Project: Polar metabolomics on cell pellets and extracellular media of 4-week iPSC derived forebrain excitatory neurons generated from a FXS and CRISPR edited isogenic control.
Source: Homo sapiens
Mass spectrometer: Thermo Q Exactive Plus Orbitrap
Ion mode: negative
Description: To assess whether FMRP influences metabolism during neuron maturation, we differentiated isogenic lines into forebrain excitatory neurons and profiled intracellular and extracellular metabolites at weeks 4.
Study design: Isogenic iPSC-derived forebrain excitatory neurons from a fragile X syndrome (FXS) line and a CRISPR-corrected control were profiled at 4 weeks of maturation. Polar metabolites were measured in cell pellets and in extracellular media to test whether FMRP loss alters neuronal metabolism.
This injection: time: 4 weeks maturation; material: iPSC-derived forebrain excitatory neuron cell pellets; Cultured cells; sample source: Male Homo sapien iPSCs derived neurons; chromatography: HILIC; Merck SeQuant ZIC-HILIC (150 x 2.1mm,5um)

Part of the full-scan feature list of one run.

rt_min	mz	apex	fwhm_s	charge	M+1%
2.03	272.116	1.4e5	6	-	-
2.03	262.085	1.4e5	7	-	-
2.04	643.436	1.5e5	16	1	39
2.04	699.497	1.1e5	18	-	-
2.04	669.452	1.1e5	17	1	55
2.04	309.172	9.0e4	21	-	-
2.06	199.073	7.0e5	56	-	-
2.06	199.062	6.8e5	21	-	-
2.06	176.057	6.3e5	56	-	-
2.06	182.047	6.2e5	54	-	-
2.06	148.062	6.0e5	28	-	-
2.06	94.040	6.0e5	28	-	-
2.06	223.074	5.3e5	6	-	-
2.06	230.068	4.7e5	6	-	-
2.06	187.073	4.6e5	21	-	-
2.06	135.039	4.1e5	56	-	-
2.06	174.041	4.1e5	21	-	-
2.06	215.068	3.5e5	37	-	-
2.06	197.058	3.5e5	30	-	-
2.06	217.084	3.4e5	17	-	-
2.06	144.043	3.2e5	13	-	-
2.06	180.041	3.2e5	17	-	-
2.06	176.093	3.0e5	20	-	-
2.06	204.052	2.8e5	17	-	-
2.06	175.025	2.8e5	21	-	-
2.06	173.065	2.7e5	7	-	-
2.06	145.015	2.7e5	14	-	-
2.06	192.088	2.6e5	7	-	-
2.06	176.065	2.5e5	17	-	-
2.06	93.028	2.5e5	6	-	-
2.06	259.095	2.5e5	21	-	-
2.06	163.051	2.4e5	7	-	-
2.06	160.087	2.3e5	41	-	-
2.06	181.072	2.2e5	6	-	-
2.06	188.046	2.2e5	6	-	-
2.06	84.044	2.0e5	33	-	-
2.06	205.109	2.0e5	9	-	-
2.06	162.054	1.9e5	7	-	-
2.06	221.068	1.9e5	14	-	-
2.06	283.156	1.8e5	12	-	-
2.06	143.070	1.7e5	9	-	-
2.06	228.100	1.5e5	4	-	-
2.06	234.063	1.3e5	4	-	-
2.06	226.073	6.0e5	6	-	-
2.06	671.467	3.2e5	18	1	41
2.06	673.482	3.1e5	22	1	44
2.08	269.140	7.2e5	10	1	24
2.08	207.139	5.3e5	14	-	-
2.08	197.154	3.9e5	13	-	-
2.08	174.030	3.0e5	20	-	-
2.08	123.038	2.9e5	37	-	-
2.08	215.105	2.7e5	20	-	-
2.08	764.510	2.7e5	7	-	-
2.08	134.059	2.6e5	24	-	-
2.08	227.093	2.4e5	28	-	-
2.08	129.045	2.3e5	13	-	-
2.08	385.166	1.6e5	9	-	-
2.08	299.027	1.6e5	9	-	-
2.10	185.154	6.4e5	10	-	-
2.10	237.150	3.1e5	11	-	-
2.10	265.109	2.6e5	9	-	-
2.10	221.155	2.3e5	30	-	-
2.10	223.134	1.6e5	9	-	-
2.10	255.197	1.3e5	9	-	-
2.10	241.181	1.2e5	9	-	-
2.10	250.158	9.8e4	7	-	-
2.10	385.179	9.5e4	7	-	-
2.10	285.207	9.3e4	13	-	-
2.13	267.100	4.4e5	10	-	-
2.13	244.084	4.4e5	10	-	-
2.13	269.116	3.9e5	27	-	-
2.13	222.078	3.7e5	14	-	-
2.13	134.046	3.6e5	16	-	-
2.13	188.082	3.3e5	16	-	-
2.13	161.060	2.9e5	13	-	-
2.13	236.078	2.9e5	10	-	-
2.13	231.100	2.9e5	18	-	-
2.13	417.156	2.9e5	10	1	18
2.13	242.068	2.7e5	10	-	-
2.13	199.081	2.3e5	10	-	-
2.13	235.074	2.1e5	17	-	-
2.13	245.116	2.1e5	10	-	-
2.13	265.085	2.1e5	10	-	-
2.13	233.104	2.0e5	6	-	-
2.13	822.581	1.8e5	10	-	-
2.13	279.100	1.8e5	7	-	-
2.13	286.106	1.3e5	4	-	-
2.13	237.099	1.3e5	6	-	-
2.13	236.142	1.3e5	7	-	-
2.13	224.069	1.3e5	4	-	-
2.13	323.138	1.2e5	7	-	-
2.13	401.161	1.5e5	10	1	20
2.15	209.154	5.4e5	11	-	-
2.15	217.073	4.8e5	21	-	-
2.15	212.057	4.5e5	27	-	-
2.15	186.042	3.0e5	13	-	-
2.15	186.067	2.9e5	27	-	-
2.15	148.070	2.6e5	34	-	-
2.15	226.085	2.4e5	14	-	-
2.15	198.042	2.4e5	9	-	-
2.15	250.094	1.4e5	4	-	-
2.15	235.134	1.3e5	11	-	-
2.15	616.472	1.3e5	17	1	41
2.17	237.113	3.2e5	6	-	-
2.17	763.563	2.9e5	14	-	-
2.17	169.123	2.5e5	23	-	-
2.17	225.149	1.8e5	10	-	-
2.17	174.086	1.7e5	6	-	-
2.17	293.127	1.4e5	24	-	-
2.17	251.129	1.1e5	10	-	-
2.17	255.124	1.0e5	9	-	-
2.17	229.144	9.2e4	6	-	-
2.18	221.082	1.6e5	10	-	-
2.20	155.107	5.5e5	11	-	-
2.20	199.134	2.4e5	20	-	-
2.20	275.090	1.3e5	4	-	-
2.20	406.174	1.4e5	10	-	-
2.22	179.093	2.7e5	13	-	-
2.22	188.046	2.5e5	14	-	-
2.22	193.086	2.5e5	16	-	-
2.22	103.029	2.5e5	56	-	-
2.22	155.071	2.4e5	14	-	-
2.22	108.027	2.1e5	6	-	-
2.22	166.025	1.8e5	9	-	-
2.22	213.149	1.7e5	9	-	-
2.22	173.065	1.7e5	10	-	-
2.22	99.044	1.6e5	13	-	-
2.22	120.043	1.6e5	13	-	-
2.22	209.058	1.4e5	7	-	-
2.22	310.106	1.2e5	16	-	-
2.24	109.003	6.7e5	9	-	-
2.24	115.050	5.9e5	77	-	-
2.24	126.019	4.4e5	30	-	-
2.24	220.084	3.7e5	3	-	-
2.24	206.068	3.6e5	21	-	-
2.24	72.992	3.6e5	30	-	-
2.24	240.100	2.9e5	16	-	-
2.24	199.081	2.4e5	14	-	-
2.24	128.932	2.1e5	6	-	-
2.24	178.081	2.0e5	6	-	-
2.24	177.055	2.0e5	13	-	-
2.24	141.091	1.7e5	10	-	-
2.24	795.560	1.7e5	9	-	-
2.24	247.095	1.6e5	4	-	-
2.24	232.120	1.4e5	9	-	-
2.24	312.122	1.3e5	6	-	-
2.27	556.327	1.6e5	10	1	28
2.27	238.128	1.3e5	4	-	-
2.27	227.129	1.2e5	10	-	-
2.27	273.135	9.5e4	13	-	-
2.29	301.006	8.8e4	7	-	-
2.30	234.113	1.3e5	9	-	-
2.32	73.028	2.0e5	59	-	-
2.32	126.066	1.8e5	6	-	-
2.32	223.083	1.2e5	7	-	-
2.32	243.064	1.1e5	7	-	-
2.34	147.084	2.5e5	7	-	-
2.34	225.053	9.7e4	4	-	-
2.34	228.124	9.7e4	4	-	-
2.34	225.007	2.6e5	7	-	-
2.36	301.122	1.6e5	9	1	15
2.36	113.023	1.4e5	6	-	-
2.36	307.133	1.0e5	7	-	-
2.39	106.044	3.2e5	7	-	-
2.39	169.097	2.2e5	16	-	-
2.39	201.113	1.8e5	6	-	-
2.39	229.109	1.5e5	14	-	-
2.39	415.140	1.4e5	7	1	22
2.41	255.100	7.1e5	7	-	-
2.41	132.039	6.0e5	7	-	-
2.41	123.030	4.6e5	7	-	-
2.41	124.014	4.4e5	11	-	-
2.41	149.082	4.2e5	37	-	-
2.41	92.013	3.4e5	23	-	-
2.41	186.042	3.4e5	11	-	-
2.41	163.076	3.1e5	17	-	-
2.41	129.045	2.7e5	39	-	-
2.41	198.042	2.5e5	10	-	-
2.41	120.032	2.3e5	28	-	-
2.41	110.071	2.2e5	30	-	-
2.41	284.127	1.9e5	4	-	-
2.41	228.053	1.8e5	11	-	-
2.41	205.109	1.8e5	6	-	-
2.41	208.062	1.7e5	6	-	-
2.41	247.095	1.7e5	6	-	-
2.41	298.106	1.5e5	11	-	-
2.41	165.030	1.4e5	7	-	-
2.41	295.132	1.3e5	4	-	-
2.41	241.109	1.3e5	9	-	-
2.41	262.095	1.3e5	6	-	-
2.41	277.096	1.2e5	4	-	-
2.43	79.029	5.9e5	53	-	-
2.43	121.027	5.6e5	7	-	-
2.43	146.046	5.3e5	28	-	-
2.43	116.034	5.2e5	19	-	-
2.43	119.035	5.1e5	28	-	-
2.43	84.019	5.1e5	7	-	-
2.43	121.003	5.1e5	27	-	-
2.43	227.105	5.0e5	27	-	-
2.43	85.003	4.3e5	11	-	-
